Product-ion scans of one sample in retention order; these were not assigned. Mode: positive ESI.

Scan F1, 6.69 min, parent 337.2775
190.0538 8
207.0443 34
217.0335 10
222.0367 100
223.0272 14
276.9716 17
291.0782 11
305.0052 10
319.0560 99
320.0403 18

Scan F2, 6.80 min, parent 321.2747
213.0674 11
219.0473 5
222.0424 100
223.0342 8
229.0485 8
241.0522 16
261.0874 10
271.0200 6
289.0539 10
293.0782 7

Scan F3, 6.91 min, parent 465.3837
220.9754 4
286.9904 3
303.0630 100
304.0347 26
317.0201 5
330.0135 3
432.1703 5
446.2208 8
447.1141 12
449.0762 4

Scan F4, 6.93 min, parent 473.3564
247.0564 100
248.0596 35
309.9423 22
311.1044 4
414.0121 11
437.1895 4
453.1287 4
454.1292 4
455.1486 14
456.0865 4

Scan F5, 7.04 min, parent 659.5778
288.0416 3
615.2586 6
623.2235 23
624.2377 9
640.2230 9
640.5898 3
641.2097 100
642.1953 35
643.2047 7

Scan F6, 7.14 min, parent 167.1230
104.9558 4
109.0209 39
112.1150 21
119.0528 42
123.0196 100
147.0421 5

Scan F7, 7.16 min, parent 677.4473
266.0596 11
294.0583 86
295.1454 11
302.1373 7
312.0700 12
411.1726 100
412.1622 30
595.1177 31
596.0942 7
658.9856 14

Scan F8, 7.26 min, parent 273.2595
185.0382 20
186.0167 3
199.0265 19
203.0527 100
204.0663 8
255.0538 54
256.0693 8

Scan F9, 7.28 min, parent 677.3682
294.1428 100
295.1479 18
360.1054 25
411.1868 89
548.1985 18
595.1565 40
640.0087 21
658.1155 36
659.0960 62
660.0402 29

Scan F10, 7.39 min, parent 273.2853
171.0784 3
185.0768 22
199.0317 22
203.0278 100
204.0189 9
227.1417 4
228.0080 6
253.0978 4
255.0438 75
256.0012 5

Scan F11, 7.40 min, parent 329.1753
225.1225 18
255.1076 20
265.1741 38
266.1807 11
269.1017 9
283.1719 26
284.1907 12
293.1831 32
311.1519 100
312.1909 16

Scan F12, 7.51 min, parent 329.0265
225.1532 13
265.1949 24
281.1598 17
283.1971 31
284.1713 18
293.1202 33
309.1565 90
310.1829 23
311.1483 100
312.1766 13

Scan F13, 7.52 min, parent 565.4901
485.1111 4
513.1053 13
529.1411 7
531.0847 100
547.0884 14
548.0947 4
549.0573 82

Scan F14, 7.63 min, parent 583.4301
529.0771 53
530.0695 16
531.0387 3
547.0814 100
548.0703 30
549.0424 8
565.0493 53
566.0934 10
567.0980 4

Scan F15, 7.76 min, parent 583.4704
511.1561 5
529.0828 41
530.0794 19
531.1251 4
547.0825 46
548.0570 24
549.1105 5
565.0643 100
566.0378 24
566.9615 4

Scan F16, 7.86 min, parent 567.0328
273.0001 3
513.1039 4
529.1403 3
530.0897 3
531.0994 20
532.0979 6
547.1953 6
548.0925 4
549.0879 100
550.0421 32

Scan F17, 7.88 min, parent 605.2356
481.0246 15
541.0957 57
542.0769 17
559.0402 55
560.0516 25
569.0222 42
570.0886 10
587.0615 100
588.1003 27
589.0856 10

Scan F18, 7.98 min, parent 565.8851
511.1097 7
529.0778 53
530.0787 19
531.0972 10
547.0826 100
548.0798 32
549.0853 31

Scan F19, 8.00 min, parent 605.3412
439.0844 21
455.1202 15
481.0256 24
541.1011 44
542.0982 21
559.0909 65
560.0820 14
569.0726 23
587.0552 100
588.0780 29

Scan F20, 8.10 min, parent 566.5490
513.0732 5
531.0847 42
532.0973 17
547.0603 7
549.0828 100
550.0493 25

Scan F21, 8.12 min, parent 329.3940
209.0590 8
225.1304 10
250.9518 10
252.9007 9
255.1058 19
265.1279 9
273.0909 12
293.1943 14
311.1404 100
312.1165 15

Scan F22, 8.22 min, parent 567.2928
531.1158 26
532.0858 10
548.0865 3
549.0510 100
550.0491 38
551.1074 5

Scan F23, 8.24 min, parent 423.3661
195.0942 21
251.0820 49
262.8971 14
295.0819 100
351.0250 49
369.1082 47
375.2455 18
403.2232 21
404.1456 39
405.1217 39

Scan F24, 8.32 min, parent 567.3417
513.1270 6
531.0967 63
532.0640 21
533.0999 5
549.0562 100
550.0363 35
551.0493 4

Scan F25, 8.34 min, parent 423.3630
195.0715 55
239.0767 19
251.1035 68
324.3660 77
360.2296 20
377.1646 32
392.1729 17
404.1789 40
405.2306 100
406.3029 24

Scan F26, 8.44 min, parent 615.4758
288.0627 17
306.0782 9
310.1788 5
397.1956 5
571.1948 26
572.2656 8
587.1993 4
597.2150 100
598.2069 35
599.2651 4

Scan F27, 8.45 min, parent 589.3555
381.1278 25
399.2069 18
423.1223 21
439.0757 27
465.0664 60
529.0662 19
545.2017 20
570.0651 21
571.0930 100
572.1278 77

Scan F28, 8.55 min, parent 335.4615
149.1439 3
153.0848 3
175.2017 3
207.0390 100
208.0209 7
222.1093 3
277.1853 5
294.2491 11
317.1524 66
318.1909 18

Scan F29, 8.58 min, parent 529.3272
199.0668 42
310.2062 74
338.1918 84
405.0369 79
483.2418 66
501.1212 44
510.2445 39
511.2517 100
512.0881 45
513.1257 57

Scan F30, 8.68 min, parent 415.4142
119.1013 100
120.1149 10
127.0392 8
133.0718 15
247.0056 7
277.0459 12
279.1021 6
295.0558 35
296.0479 5
397.1970 13

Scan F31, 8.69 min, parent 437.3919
242.9902 7
259.1246 6
303.0682 100
304.1270 12
366.0985 6
377.2364 9
378.0843 8
401.1889 6
407.1542 10
419.1871 14

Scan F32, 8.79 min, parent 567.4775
513.0979 6
531.0962 100
532.0744 40
533.0888 5
549.0778 100
550.0548 30
551.0455 5

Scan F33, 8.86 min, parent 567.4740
513.0848 4
514.1190 3
531.0824 92
532.0725 34
533.0751 6
549.0815 100
550.0602 31
551.0135 5

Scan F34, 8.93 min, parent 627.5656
272.0953 9
290.0939 22
338.2447 29
356.2561 8
522.2251 16
582.2808 21
583.2755 13
609.2841 16
610.2201 100
611.2297 30

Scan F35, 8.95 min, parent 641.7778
288.0646 15
306.0761 10
336.1926 5
480.2287 4
492.2270 5
597.2548 28
598.2609 10
623.2347 100
624.2161 37
625.1982 6

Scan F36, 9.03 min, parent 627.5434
272.0576 15
290.1045 32
338.2045 23
378.1879 25
582.2101 24
583.2198 14
608.2344 15
609.1830 16
610.2377 100
611.1953 43

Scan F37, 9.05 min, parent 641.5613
286.0571 69
287.0352 46
310.2331 46
338.2146 95
356.2311 51
384.2345 82
597.2276 46
613.2234 60
623.2122 100
624.1988 53

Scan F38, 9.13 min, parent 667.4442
360.2216 3
518.2443 10
519.3612 4
522.2233 11
523.2122 3
544.2422 4
545.2623 3
649.2499 100
650.2366 38
651.2144 9

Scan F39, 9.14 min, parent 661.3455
211.1291 8
215.1579 5
267.1995 14
295.1922 7
313.1992 100
314.1968 21
331.2235 17
642.1949 47
643.2131 23
644.2699 5

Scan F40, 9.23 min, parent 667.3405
328.0758 24
360.2129 24
516.2481 30
534.2490 100
535.2377 27
560.2737 20
580.1908 27
647.2490 15
649.2124 70
650.2153 20

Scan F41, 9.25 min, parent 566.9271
513.0849 7
529.1654 4
531.0741 89
532.0701 35
547.1044 25
548.1079 7
549.0963 100
550.1052 25

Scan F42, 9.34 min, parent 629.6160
274.0718 24
275.0650 27
292.0731 54
338.2125 21
425.2409 16
524.2349 21
542.2109 16
611.2700 96
612.2357 100
613.2010 29

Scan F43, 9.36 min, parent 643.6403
288.0792 14
306.0886 13
338.1914 6
482.2377 6
494.2899 6
599.2465 26
600.2708 10
625.2689 100
626.2518 36
627.2392 5

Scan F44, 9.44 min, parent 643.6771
288.0550 14
306.0556 7
338.2460 7
356.1819 5
598.2435 5
599.2719 23
600.3108 8
625.2322 100
626.2280 31
627.2555 5

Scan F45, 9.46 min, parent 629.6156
274.1003 33
275.0737 40
292.1061 43
338.2261 15
425.2161 17
524.2473 30
585.2930 17
611.2473 100
612.2660 88
613.2158 24

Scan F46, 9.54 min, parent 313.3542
213.1518 19
225.1046 20
227.1573 53
228.1736 28
231.1254 19
253.1858 31
257.1018 18
267.1739 100
277.1193 16
295.1607 56

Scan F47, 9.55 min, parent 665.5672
327.9907 10
335.0118 8
360.1842 13
361.2261 8
443.1960 11
516.2232 28
534.2412 100
535.2272 36
560.1758 13
621.2444 13

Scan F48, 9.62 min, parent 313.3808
211.1746 19
213.1380 17
225.1428 19
227.1354 44
228.1476 35
253.1645 30
267.2169 100
268.1743 20
277.1331 21
295.1514 62

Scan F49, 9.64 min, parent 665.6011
328.0772 12
360.2341 13
443.1943 12
516.2459 29
517.2927 10
534.2582 100
535.3038 35
560.1996 17
621.2338 21
647.2299 13

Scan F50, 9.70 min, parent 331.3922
227.1692 15
267.1684 16
268.1531 3
277.1970 5
295.1812 13
313.1794 100
314.2019 18

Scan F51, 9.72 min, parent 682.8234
327.0215 53
328.0350 8
353.1755 33
377.2210 100
378.2199 31
464.3054 6
492.2286 8
663.1463 9
664.1862 13
665.2638 10

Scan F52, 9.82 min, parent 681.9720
313.1769 55
327.0363 47
377.2280 100
472.2048 43
515.1274 33
577.2678 24
662.0919 93
663.2181 55
664.2291 36
665.2682 62

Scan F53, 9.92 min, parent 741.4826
411.1544 5
412.1772 3
429.1303 5
493.0755 10
659.0652 35
660.0806 21
677.0611 100
678.0142 29

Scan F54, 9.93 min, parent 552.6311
197.0400 41
198.0965 5
208.0081 8
326.0355 5
350.2055 9
364.0775 11
378.1979 100
379.2008 16
382.0941 28
383.0905 5

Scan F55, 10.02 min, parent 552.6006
197.0232 39
326.0583 8
350.2689 14
378.2025 100
379.1951 25
382.0718 20
522.3687 9
533.2123 37
534.2211 34
535.0875 7

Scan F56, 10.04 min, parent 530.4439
157.0430 12
158.0525 14
175.0432 65
356.2088 100
357.1725 23
427.1421 33
428.0935 14
438.1406 19
453.1190 23
512.2245 15

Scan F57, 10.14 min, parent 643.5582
288.0262 13
306.0724 7
338.2100 6
482.2394 3
599.2650 25
600.2802 7
624.4547 6
625.2678 100
626.2079 27
627.1987 8

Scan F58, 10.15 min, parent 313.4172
211.1227 18
213.1575 14
227.1842 48
228.1754 25
253.2098 27
257.1158 14
267.1882 100
268.2062 18
277.1573 16
295.1858 51

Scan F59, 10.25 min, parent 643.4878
288.0420 15
306.1071 8
338.1738 5
494.2953 6
599.2352 32
600.2375 8
615.2600 6
625.2289 100
626.1978 29
627.2397 8

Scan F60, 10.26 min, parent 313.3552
211.1395 27
225.1505 16
227.1473 59
228.1741 25
229.1516 15
243.0306 15
253.1532 28
257.0952 24
267.1705 100
295.1978 61

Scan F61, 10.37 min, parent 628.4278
274.0631 27
275.1141 37
290.0861 25
292.1324 29
338.2204 34
524.2274 20
582.2805 24
610.2172 78
611.2330 100
612.2109 56

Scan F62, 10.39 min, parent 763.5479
643.4570 13
651.2882 100
652.2977 32
699.0421 33
719.2699 14
725.1055 11
743.3805 16
744.1893 10
745.2832 29
746.2248 10

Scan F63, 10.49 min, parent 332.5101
240.2536 100
241.2454 15
313.2023 15
314.1489 3

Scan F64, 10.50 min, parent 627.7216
272.0488 35
290.0410 100
338.2113 36
494.2684 35
538.1997 22
583.2467 95
584.2192 39
599.2418 51
609.2639 37
610.2474 26

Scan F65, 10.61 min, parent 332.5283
227.1384 12
229.2117 4
240.2945 37
241.2286 5
267.1942 17
277.1394 5
295.1547 13
296.1556 3
313.1545 100
314.1907 22

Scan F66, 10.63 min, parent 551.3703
515.1384 11
516.1041 5
533.1132 100
534.0554 40
535.1326 4

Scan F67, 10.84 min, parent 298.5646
183.0723 100
184.0939 17
237.0572 6
243.1214 6
261.1187 7
278.8324 6
279.2078 76
280.0878 10
281.1192 4

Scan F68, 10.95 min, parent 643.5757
288.0336 13
306.0911 12
459.2158 9
494.2477 5
599.2666 26
600.2744 7
624.3706 61
625.2578 100
626.2520 34
627.1862 6

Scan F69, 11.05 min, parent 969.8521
543.1884 5
561.1614 58
562.1714 12
579.1727 100
580.1484 20
951.4658 15
952.4598 9

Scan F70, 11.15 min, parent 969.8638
543.1353 3
561.1804 56
562.1765 10
579.1680 100
580.1626 14
951.4937 14
952.5464 7

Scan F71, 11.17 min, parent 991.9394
454.1183 19
532.1075 23
601.2122 35
826.3890 29
827.4005 18
844.4205 100
845.4021 53
961.4522 18
973.4355 33
974.4746 39

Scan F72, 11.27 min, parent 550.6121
236.0282 100
236.9877 9
238.0831 9
272.0861 4
294.0866 21
465.1560 6
504.2945 7
532.1302 4
533.1766 17

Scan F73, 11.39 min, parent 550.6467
236.0740 41
393.1314 12
465.2143 36
466.1823 11
503.1191 7
531.0063 9
532.0354 7
532.3343 12
533.1769 100
534.2157 33

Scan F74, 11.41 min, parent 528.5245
273.1050 9
327.2185 4
340.0967 5
382.3398 5
483.2638 6
493.2765 13
509.3203 11
510.3422 100
511.3950 40
512.3541 10

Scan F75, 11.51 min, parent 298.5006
214.0530 71
226.1779 43
232.2150 40
243.1153 42
251.1795 36
263.1783 54
273.8032 25
278.0343 39
279.1157 100
296.9594 28

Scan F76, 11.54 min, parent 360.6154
268.3084 100
269.3000 19
341.3240 9
342.0640 3
342.2899 5
351.1357 3

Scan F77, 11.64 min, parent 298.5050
133.1789 51
148.9648 51
262.2723 100
263.1371 73
267.1153 60
268.2983 54
278.1331 78
279.1499 98
280.1774 61
284.2722 66

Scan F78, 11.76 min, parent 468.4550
311.2902 32
312.2694 7
328.3113 9
343.0403 4
368.3699 100
369.3645 32

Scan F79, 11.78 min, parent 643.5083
288.0858 7
289.1369 4
306.1142 8
482.2705 6
599.2712 23
608.2636 4
615.3054 4
624.4267 30
625.2579 100
626.2902 32

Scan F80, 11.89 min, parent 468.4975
311.2983 27
326.3676 31
343.1506 46
354.1500 56
368.3543 100
369.3399 25
387.1221 37
446.6906 22
449.2474 29
451.3591 25

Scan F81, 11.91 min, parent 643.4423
288.0796 10
306.0533 7
425.1928 8
599.2920 28
600.2988 7
624.4482 12
625.2318 100
626.2365 39
626.5087 8
627.2894 6

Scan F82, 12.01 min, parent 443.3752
163.0704 19
299.1346 19
301.1150 24
343.2755 20
383.2637 24
397.2810 44
409.2273 21
423.3289 31
425.2354 100
426.2873 72

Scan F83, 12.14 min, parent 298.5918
168.8340 59
170.1469 49
183.0845 50
187.1293 46
201.1469 69
255.2721 45
269.0531 40
270.3032 53
279.2787 74
281.1773 100

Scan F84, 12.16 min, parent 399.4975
216.9440 14
299.0817 22
311.1978 20
350.3444 21
351.3277 15
352.3630 16
379.3138 15
380.2412 23
381.2719 100
382.2112 14

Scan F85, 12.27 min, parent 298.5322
111.1085 41
164.1565 84
169.0023 43
171.0367 100
185.2044 53
193.0217 39
195.1781 46
261.2117 38
263.2195 45
279.2211 55

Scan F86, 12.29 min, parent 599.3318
455.1072 34
511.1495 32
537.3323 47
555.1599 55
562.3147 39
579.4087 34
580.3561 100
581.1271 53
581.3492 53
582.4437 68

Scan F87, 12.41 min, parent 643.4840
288.0233 12
461.1218 26
554.2500 37
555.2798 11
597.2446 28
598.1945 17
599.2543 26
624.3290 16
625.2343 100
626.2143 29

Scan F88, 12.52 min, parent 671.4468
235.9930 9
277.9775 5
295.0175 6
298.9839 11
310.0536 100
311.0382 36
312.0317 5
341.0208 28
341.8022 5
353.1871 13

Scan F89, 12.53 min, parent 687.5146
326.0202 100
326.9879 17
327.9480 4
356.3850 4
357.0032 32
358.0232 13
358.9993 4
505.2884 15
506.2032 4
523.1806 8

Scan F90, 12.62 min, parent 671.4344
236.0280 7
277.9952 4
295.0308 9
297.9919 5
298.9981 8
310.0393 100
311.0280 29
341.0492 25
353.1450 6
655.4008 3

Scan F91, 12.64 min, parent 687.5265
326.0256 15
600.2170 11
613.3123 19
651.3872 10
667.2888 16
668.3356 100
669.3693 57
670.3041 12
671.3950 9
685.4438 9

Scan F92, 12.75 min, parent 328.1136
117.0762 29
129.0793 42
143.1015 28
145.1206 41
157.1335 52
171.1059 38
185.1312 100
186.1884 65
200.1049 36
299.2020 80

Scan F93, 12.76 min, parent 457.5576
212.2168 26
213.2026 4
366.4187 100
367.4134 22
438.3976 3

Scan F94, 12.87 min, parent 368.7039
238.8972 62
241.2368 46
243.1467 41
295.2734 42
297.2554 31
301.3034 31
324.1416 100
327.0600 53
348.9290 42
350.2017 49

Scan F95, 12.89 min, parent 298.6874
175.0217 25
211.0218 26
220.2722 25
227.2405 19
241.8969 23
243.0218 21
263.2056 32
268.3207 42
279.0892 17
280.1967 100

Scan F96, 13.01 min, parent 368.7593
173.0072 15
189.0529 12
203.1452 13
241.1499 12
263.2334 13
324.3340 100
325.3473 16
326.1831 16
327.0819 14
352.3967 13

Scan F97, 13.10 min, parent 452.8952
295.1524 12
309.1638 34
312.3763 100
313.3214 28
325.0973 28
411.1803 29
413.2021 31
432.2543 8
433.0489 8
435.2316 12

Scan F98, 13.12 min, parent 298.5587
185.1155 53
200.8344 51
212.9376 48
227.2241 100
241.3001 67
247.2420 44
261.2716 60
279.1205 56
280.1205 77
281.2232 97

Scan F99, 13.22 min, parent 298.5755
141.1773 57
173.0215 60
175.1269 66
180.9907 76
199.1679 54
239.2099 52
251.1432 100
251.9592 78
252.9907 62
280.1166 60

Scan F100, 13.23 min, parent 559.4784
274.0316 5
391.2634 5
439.3433 100
440.3180 28
479.2825 38
498.4605 5
514.1528 5
519.1937 11
540.2297 5
542.2133 7

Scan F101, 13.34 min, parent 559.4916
309.1266 6
339.1456 5
393.2294 5
439.3359 100
440.3110 16
479.2990 31
480.3183 12
529.3198 6
540.3913 7
541.3357 6

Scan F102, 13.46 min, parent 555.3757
275.0839 21
327.1647 18
371.1891 34
509.3615 20
515.0752 36
534.7495 20
536.5034 64
537.4044 100
538.3882 47
539.2078 39

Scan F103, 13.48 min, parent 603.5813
455.3383 15
483.3356 36
484.3806 12
523.3311 15
583.2471 12
584.4264 26
585.1423 14
599.2307 81
600.2945 20
601.3396 100

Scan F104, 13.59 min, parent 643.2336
319.0231 35
338.1779 25
381.2346 34
599.2621 96
623.3208 33
624.3141 37
625.2013 100
625.3624 39
626.2056 69
627.4061 31

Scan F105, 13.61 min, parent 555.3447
300.1921 37
371.1896 55
425.2480 34
497.0570 40
509.3387 48
517.2519 35
521.2947 34
536.4675 88
537.3379 100
538.4330 86

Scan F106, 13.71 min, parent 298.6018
131.0525 21
144.9870 22
153.1467 72
158.1470 18
197.0278 93
215.2403 86
226.0842 31
241.1158 100
278.1700 26
279.1228 39

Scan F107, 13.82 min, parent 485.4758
197.1156 34
229.0328 61
255.0782 93
255.2163 30
287.2718 27
413.3469 44
438.1171 30
439.7579 37
458.2240 43
466.2939 100

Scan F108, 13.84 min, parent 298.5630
135.1383 73
141.1157 27
158.9907 42
163.1466 27
176.0527 100
270.2092 42
278.9907 33
279.2761 53
280.3340 33
281.9282 80

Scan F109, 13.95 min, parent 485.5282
228.9912 61
305.0997 43
427.2056 50
439.2812 62
441.1486 46
443.2029 45
466.3655 47
467.2111 100
470.4063 36
470.7845 50

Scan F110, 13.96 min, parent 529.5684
271.2846 60
401.7470 46
473.2875 54
483.1294 78
495.3426 74
510.3408 66
511.0851 72
511.3913 86
512.3209 100
513.3558 66

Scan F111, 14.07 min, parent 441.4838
163.1404 38
219.1761 36
233.1916 48
323.1873 38
337.1167 73
353.1444 46
354.1630 35
421.2989 44
422.2317 42
423.2982 100

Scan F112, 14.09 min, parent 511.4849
226.9700 52
283.1896 89
327.1884 62
463.2297 91
465.2542 68
466.2889 48
492.4333 79
493.3011 79
494.3237 77
495.2353 100

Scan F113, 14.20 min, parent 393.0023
113.0762 10
149.0172 100
150.0314 10
167.0091 30
260.1842 8
260.7260 14
261.0208 8
279.0571 51
280.0834 5
281.1578 22

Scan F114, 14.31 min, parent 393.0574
113.1449 9
149.0010 100
149.9983 12
167.0306 23
260.0927 7
260.7225 8
268.1930 10
279.0455 55
280.0102 5
281.1400 13

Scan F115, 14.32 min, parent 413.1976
189.0139 15
273.1075 10
301.1251 100
302.0453 25
367.2598 16
393.3254 10
395.0992 11
395.3335 14
396.2632 10
396.4515 12

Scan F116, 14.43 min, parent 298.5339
127.0531 100
195.1448 21
209.1468 60
236.0529 90
239.0215 53
268.1729 8
269.8654 30
279.0218 64
282.2863 63

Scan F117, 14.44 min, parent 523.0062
270.3125 89
271.2476 8
296.3280 8
298.3294 100
351.0518 4
367.1718 3
505.3418 5

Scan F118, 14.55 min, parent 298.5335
125.0533 26
147.9905 55
177.0854 100
237.1781 74
252.9893 15
253.1796 71
256.1158 37
261.2095 37
280.2404 19
294.1482 71

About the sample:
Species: Fungi
Acquired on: amaZon X
Preparation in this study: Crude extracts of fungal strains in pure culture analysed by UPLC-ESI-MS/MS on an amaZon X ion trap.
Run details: method: UPLC-ESI-MS/MS, amaZon X; material: crude extract of pure fungal culture; setting: root endosphere isolate
Data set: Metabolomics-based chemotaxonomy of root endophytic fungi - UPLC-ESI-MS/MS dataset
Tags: Endophytes, Fungi
